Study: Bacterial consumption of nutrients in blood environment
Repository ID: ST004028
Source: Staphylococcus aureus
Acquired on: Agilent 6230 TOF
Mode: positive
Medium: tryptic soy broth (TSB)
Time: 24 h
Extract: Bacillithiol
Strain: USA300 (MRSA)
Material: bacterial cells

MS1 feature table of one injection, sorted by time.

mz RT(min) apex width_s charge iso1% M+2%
1153.827 6.26 6.3e3 25 - - -
667.893 6.31 6.2e3 25 - - -
531.921 6.31 5.8e3 24 - - -
599.907 6.33 6.8e3 25 - - -
322.191 6.39 6.0e3 91 - - -
341.268 6.41 6.2e3 25 - - -
94.065 6.43 7.8e3 15 - - -
399.203 6.44 6.6e3 54 - - -
702.867 6.46 2.4e4 24 - - -
341.226 6.46 7.8e3 10 - - -
235.134 6.49 8.7e3 21 - - -
251.143 6.51 3.5e4 16 1 16 -
261.089 6.51 2.0e4 21 1 16 -
329.078 6.51 5.8e3 21 - - -
397.228 6.58 6.0e3 44 - - -
267.984 6.59 2.2e4 96 - - -
241.023 6.59 1.4e4 134 - - -
717.474 6.59 6.1e3 17 - - -
416.052 6.61 9.3e3 56 - - -
354.902 6.61 5.8e3 133 - - -
360.985 6.63 1.7e4 57 - - -
974.811 6.63 1.7e4 55 - - -
147.074 6.63 1.6e4 92 - - -
905.455 6.63 1.6e4 19 1 49 -
964.783 6.63 1.1e4 52 - - -
1178.770 6.63 1.0e4 53 - - -
679.513 6.63 1.0e4 17 - - -
464.231 6.64 1.5e4 19 - - -
284.999 6.64 1.5e4 89 - - -
556.866 6.64 1.5e4 94 - - -
760.825 6.64 1.4e4 56 - - -
600.207 6.64 1.1e4 17 2 50 -
498.908 6.66 5.3e4 73 - - -
415.050 6.66 4.3e4 59 - - -
532.217 6.66 2.9e4 17 2 47 -
352.986 6.66 1.2e4 101 - - -
1041.437 6.66 9.5e3 25 1 44 -
770.159 6.66 7.2e3 67 - - -
655.035 6.66 5.7e3 72 - - -
566.894 6.68 4.4e4 72 1 10 -
634.881 6.68 3.7e4 62 - - -
430.240 6.68 2.9e4 20 2 37 -
770.853 6.68 2.8e4 56 - - -
566.211 6.68 2.1e4 17 2 49 -
335.972 6.68 1.7e4 89 - - -
711.096 6.68 1.7e4 73 - - -
1110.784 6.68 1.2e4 53 - - -
680.500 6.68 7.1e3 17 - - -
838.840 6.69 2.4e4 58 - - -
906.825 6.69 2.0e4 53 - - -
1168.741 6.69 8.5e3 50 - - -
973.442 6.69 6.4e3 19 - - -
692.838 6.71 1.4e4 58 - - -
396.244 6.71 1.1e4 19 - - -
464.732 6.71 6.9e3 18 - - -
458.386 6.71 6.7e3 148 - - -
420.892 6.73 1.5e4 131 - - -
828.811 6.73 1.3e4 57 - - -
1032.769 6.73 1.0e4 52 - - -
284.917 6.73 1.0e4 140 - - -
144.984 6.73 5.9e3 52 - - -
362.249 6.73 5.8e3 15 - - -
258.039 6.74 1.7e4 139 - - -
1042.798 6.74 1.4e4 55 1 22 -
473.110 6.74 1.3e4 55 - - -
160.100 6.74 7.6e3 17 - - -
358.987 6.78 2.5e4 60 - - -
624.852 6.81 1.4e4 62 - - -
452.197 6.83 7.4e3 12 - - -
352.905 6.84 1.5e4 135 - - -
413.328 6.84 6.7e3 47 - - -
260.168 6.84 5.8e3 53 - - -
619.430 6.86 1.3e4 16 1 40 -
174.036 6.86 1.1e4 137 - - -
471.112 6.88 2.0e4 56 - - -
208.069 6.88 6.3e3 79 - - -
1100.756 6.89 9.6e3 50 - - -
928.635 6.89 9.1e3 48 - - -
97.013 6.91 1.2e4 68 - - -
914.620 6.91 7.5e3 36 1 72 -
417.047 6.94 2.8e4 59 - - -
896.797 7.01 1.1e4 54 1 28 -
185.166 7.01 6.9e3 75 - - -
418.050 7.01 5.8e3 57 - - -
488.879 7.03 1.6e4 112 - - -
237.127 7.04 3.3e4 18 1 13 -
217.118 7.04 1.6e4 32 - - -
220.111 7.06 4.7e4 18 1 15 -
247.078 7.06 1.4e4 10 - - -
125.105 7.08 6.2e3 101 - - -
216.149 7.09 6.6e3 18 - - -
370.228 7.09 5.7e3 77 - - -
217.011 7.13 3.1e4 127 - - -
143.079 7.13 7.0e3 20 - - -
523.230 7.18 1.4e4 11 - - -
269.110 7.19 6.5e3 19 - - -
231.149 7.21 9.4e3 42 - - -
956.670 7.26 9.5e3 55 - - -
978.646 7.26 6.0e3 36 - - -
218.925 7.28 6.5e3 141 - - -
